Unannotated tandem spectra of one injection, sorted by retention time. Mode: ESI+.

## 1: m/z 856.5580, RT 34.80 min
839.4205	23
838.3491	17
800.3335	19
797.6001	30
769.5709	32
754.6376	15
596.5336	87
574.4593	21
283.0122	34
184.0398	100

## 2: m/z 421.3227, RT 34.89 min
411.7329	13
403.2678	100
377.2551	22
375.3144	13
363.3349	14
361.1381	46
291.1184	16
281.0185	12
279.1339	13
154.9556	18

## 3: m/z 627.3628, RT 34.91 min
609.9015	20
558.8594	19
547.0726	13
541.0738	16
505.3045	100
429.3367	63
341.4061	44
325.2351	12
309.3514	13
221.1079	19

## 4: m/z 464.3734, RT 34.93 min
431.0245	9
365.2672	10
347.2094	9
255.1879	8
210.1507	10
184.0732	83
171.1379	100
124.9997	93

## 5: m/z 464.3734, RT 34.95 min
464.3737	100
455.8401	4
447.3947	18
446.3355	15
423.0398	3
419.2931	80
405.0726	5
404.2529	7
335.2827	3
315.3798	3

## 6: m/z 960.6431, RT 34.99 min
943.5781	35
942.6116	100
932.8856	40
927.8892	32
916.6180	31
900.6162	34
898.1062	47
880.5115	24
840.5581	59
814.5574	35

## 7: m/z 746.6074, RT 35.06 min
728.5608	54
703.3812	21
690.5490	35
687.5625	21
660.9966	33
609.8461	22
504.2915	18
463.2372	22
340.2391	25
184.0806	100

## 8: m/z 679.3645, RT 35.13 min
662.6047	69
661.4037	100
660.5939	28
647.7963	13
621.5391	12
619.2316	19
441.3921	13
388.1498	11
373.2471	10
184.0566	26

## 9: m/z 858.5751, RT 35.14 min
851.1051	16
841.4980	45
840.6799	75
826.5891	26
799.6013	57
798.3721	16
771.6051	27
673.7212	25
598.4839	28
183.9879	100

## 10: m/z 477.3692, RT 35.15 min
460.3359	71
459.4570	100
447.4990	19
435.2581	26
417.2465	17
411.3868	15
356.1100	14
308.0168	15
221.1486	17
219.1529	13

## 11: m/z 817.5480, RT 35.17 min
799.5798	77
758.5934	16
507.3334	27
505.3006	100
481.1050	23
479.3042	53
459.2768	25
457.1885	18
433.2299	28
283.0226	23

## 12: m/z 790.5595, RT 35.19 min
790.5505	100
781.4274	24
773.8655	9
772.6105	15
731.5571	13
696.2391	10
692.6346	12
644.4075	16
605.5654	37
184.0633	12

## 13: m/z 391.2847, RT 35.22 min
374.3956	2
373.3506	8
279.1017	100
261.1339	25
166.9692	17
148.9432	86
113.0303	28

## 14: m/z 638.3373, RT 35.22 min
582.2455	100
581.2363	10
526.1817	38
525.1799	8
509.1681	4
432.1814	13
394.0905	10
393.0831	8
338.0262	5
243.2753	4

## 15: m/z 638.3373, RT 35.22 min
620.5491	5
583.6668	3
582.3260	100
581.2664	12

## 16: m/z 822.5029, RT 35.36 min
604.9665	3
604.3513	100
386.1471	28

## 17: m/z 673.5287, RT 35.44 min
655.1946	68
629.0078	24
617.4643	19
614.5023	100
613.4779	17
511.4435	19
489.4677	20
451.2191	38
445.0953	22
281.2789	19

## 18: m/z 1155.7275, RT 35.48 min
1137.8258	7
1135.5544	5
1119.3036	7
1099.5585	100
1070.3419	8
1015.7021	8
1011.5763	5
977.3597	5
943.9172	7
893.4933	7

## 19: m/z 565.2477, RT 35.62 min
547.4929	7
546.4986	5
535.2744	8
510.2332	3
509.2016	100
453.1366	6
397.0847	3
363.1454	3
307.0378	2
171.0647	7

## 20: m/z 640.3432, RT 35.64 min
623.7179	20
622.9934	27
595.1470	32
594.4095	21
585.0986	22
584.3506	100
581.6163	41
580.3982	37
576.3557	20
524.3638	21

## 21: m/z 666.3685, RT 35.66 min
657.3349	72
648.4582	88
633.4153	45
621.5150	63
607.8771	51
606.9296	75
578.8458	57
542.6566	100
367.9987	52
163.0701	47

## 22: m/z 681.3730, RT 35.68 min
673.7930	100
653.0511	67
638.8585	64
637.7252	63
624.0404	72
573.7996	60
543.4315	57
492.5349	71
424.2988	98
313.0641	72

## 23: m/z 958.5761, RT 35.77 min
951.1658	33
941.4940	54
940.6946	100
922.2844	26
910.5846	24
909.1366	25
872.5060	34
871.5881	45
809.5970	24
796.3977	35

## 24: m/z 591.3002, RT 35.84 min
573.4808	35
572.4844	11
546.7180	5
536.1769	8
535.2661	100
509.4233	5
493.4030	4
479.2515	10
465.2924	4
415.1649	6

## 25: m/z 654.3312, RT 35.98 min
650.4686	41
637.5123	75
636.5566	100
605.5093	35
599.0850	22
485.3698	22
474.4264	36
426.3593	34
365.1788	21
313.9294	38

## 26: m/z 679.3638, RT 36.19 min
662.5653	100
661.6973	87
661.0131	64
623.3099	41
619.4269	45
561.2397	40
556.7692	25
470.9178	32
441.0723	28
184.0102	99

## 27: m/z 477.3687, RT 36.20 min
468.6691	17
460.3300	100
459.4077	81
447.4919	14
435.2406	15
432.2750	35
417.8524	22
416.7420	33
400.7625	13
365.1578	14

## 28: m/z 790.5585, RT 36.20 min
481.2334	3
463.2211	2
435.1929	3
322.8859	2
209.2341	2
198.9741	8
186.0777	4
185.0758	5
184.0731	100
92.0906	2

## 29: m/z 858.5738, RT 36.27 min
858.5762	100
841.7267	18
840.5364	24
803.4272	15
799.5857	18
798.6210	14
756.7891	26
673.6405	25
598.6743	20
184.0271	54

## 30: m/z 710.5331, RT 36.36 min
586.7274	22
575.6597	100
401.4353	43
373.1796	40
293.2519	28
275.2571	30
265.2240	56
237.2116	29
211.0691	31
184.0361	71

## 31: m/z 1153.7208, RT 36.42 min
1139.5140	46
1135.8365	51
1131.9303	100
1127.2712	71
1115.4135	46
1098.3301	65
1067.4827	45
1056.1547	55
943.9050	66
791.4626	42

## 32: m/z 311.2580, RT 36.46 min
293.1978	43
237.1208	100
219.2109	68
149.1701	20
137.0972	18
135.1206	37
123.0682	17
121.0846	20
97.1157	12
81.0935	16

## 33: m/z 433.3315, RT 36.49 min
415.3428	5
377.2117	2
322.8907	72
321.9568	4
320.8843	100
318.9692	13
293.2394	4
275.1257	3
210.9479	9
208.9016	6

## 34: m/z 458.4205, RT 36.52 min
441.3658	10
440.4681	11
326.3878	12
325.3303	100
174.1083	54
156.1602	2

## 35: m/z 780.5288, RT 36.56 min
780.5176	75
762.4784	28
752.5265	31
736.4963	14
724.5392	11
721.6385	100
720.5040	51
639.6184	15
597.6038	17
184.0482	21

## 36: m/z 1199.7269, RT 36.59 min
1181.7822	100
1171.6327	26
1152.7078	39
1143.6272	48
1126.2896	28
1120.1311	26
1113.4161	36
935.7767	30
927.5266	29
503.4897	29

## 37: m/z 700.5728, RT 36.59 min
282.2786	5
264.2682	29
252.2685	3
184.0729	100

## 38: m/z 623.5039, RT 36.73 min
605.3954	15
567.3356	100
566.1882	28
511.2909	49
435.1758	24
339.3732	88
337.2550	43
336.2007	19
335.2317	14
272.1963	18

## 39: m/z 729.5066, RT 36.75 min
711.8567	34
711.1714	48
688.5911	22
687.3781	37
670.5128	19
669.4709	20
511.2676	19
391.4719	19
339.3210	100
311.2750	41

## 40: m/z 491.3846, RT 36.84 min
489.2440	19
475.0378	15
474.1954	25
473.1718	100
435.3458	15
432.7530	15
431.8748	25
431.1164	46
403.1057	13
252.2764	15

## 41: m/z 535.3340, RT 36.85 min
494.8828	20
480.2738	27
476.8718	56
424.2115	100
423.2080	32
417.8573	16
415.0367	13
299.0614	25
281.0508	22
149.0446	15

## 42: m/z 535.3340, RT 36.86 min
519.0805	42
503.1302	13
480.3077	100
479.3179	15
476.9418	4
475.8642	2
424.2245	9
281.0249	7

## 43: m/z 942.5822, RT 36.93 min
933.5696	27
925.5128	49
924.5729	100
916.2543	19
906.4900	79
882.5789	22
857.7046	22
822.4755	23
804.5220	19
663.1118	19

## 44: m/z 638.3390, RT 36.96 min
582.2453	100
581.2421	14
526.1830	33
525.1802	10
470.1192	2
394.0892	8
393.0854	10
337.0222	4
311.2956	4
283.2628	3

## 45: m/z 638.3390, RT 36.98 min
636.5522	2
582.3020	100
581.3287	22

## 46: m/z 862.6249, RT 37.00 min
845.6965	7
844.5627	100
826.6085	12
820.7026	9
803.6019	8
780.5181	7
775.5693	23
677.6539	10
538.5475	7
520.4469	10

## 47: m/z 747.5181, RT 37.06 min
729.5813	10
711.5123	3
704.3495	3
687.6407	7
687.0188	4
649.5101	8
383.4065	3
311.3816	4
185.0467	4
184.0240	100

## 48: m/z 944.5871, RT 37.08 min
944.5879	100
935.9309	21
926.5797	81
886.5817	20
864.5793	29
846.7731	21
824.5984	94
684.6309	24
588.2083	59
542.3182	19

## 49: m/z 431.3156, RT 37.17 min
320.9182	5
318.9218	3
311.2581	7
210.9497	18
208.9527	35
98.9842	100

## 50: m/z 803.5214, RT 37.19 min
385.2733	5
365.2720	3
339.2891	17
311.2353	4
185.0767	10
184.0729	100
125.0001	2

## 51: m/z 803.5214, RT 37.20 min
785.5857	72
729.5226	22
723.6508	100
649.4915	35
465.2205	22
447.1428	16
385.3031	30
339.2776	68
293.2552	24
184.0509	39

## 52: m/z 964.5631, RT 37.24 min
946.5652	36
928.6200	11
904.4836	21
884.6072	100
866.6934	43
824.5559	60
820.4342	15
722.8868	13
627.1337	11
427.0652	15

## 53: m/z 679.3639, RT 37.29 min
662.5212	100
661.6873	58
660.7282	25
651.9830	15
635.6909	13
621.3169	21
581.2274	13
505.5537	24
423.3289	22
184.0921	67

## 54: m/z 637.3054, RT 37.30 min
637.3038	31
581.2414	100
525.1790	25
393.0848	6

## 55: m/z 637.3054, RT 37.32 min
582.1669	3
581.2178	100

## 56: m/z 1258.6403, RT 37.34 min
1248.1632	26
1241.2772	32
1240.0999	25
1213.1661	28
1199.3274	17
1135.4935	18
1125.0082	21
986.5986	100
785.7983	17
605.2458	19

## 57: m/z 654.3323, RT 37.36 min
651.2794	36
636.5750	23
618.3569	24
599.4493	42
598.3106	100
582.2109	22
504.9920	22
499.6749	30
455.4901	35
382.1601	26

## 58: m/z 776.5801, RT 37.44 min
759.6146	4
758.5388	31
750.0668	6
732.3352	3
717.6367	8
591.5763	7
506.3173	4
435.3069	3
186.0845	4
183.9980	100

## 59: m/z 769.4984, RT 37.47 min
459.2479	76
457.2322	23
433.2322	20
431.2166	100
339.2891	90
337.2738	30
313.2734	34
311.2581	86
184.0730	47
120.9662	72

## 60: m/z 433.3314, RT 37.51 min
322.8676	30
320.8577	39
307.1220	51
293.0772	68
289.0382	100
275.1797	91
149.0053	10
141.0464	73
127.0404	75
85.1120	30

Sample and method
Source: Homo sapiens
Acquired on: LTQ Orbitrap Velos
Sample: method: lipidomics LC-MS/MS, positive mode, C18 column, LTQ Orbitrap Velos; material: cultured lung cells, lipid extract; extract: MPLEx chloroform/methanol, organic phase (lipids); strain: Calu-3; time: 48 h; treatment: mock infection
Title: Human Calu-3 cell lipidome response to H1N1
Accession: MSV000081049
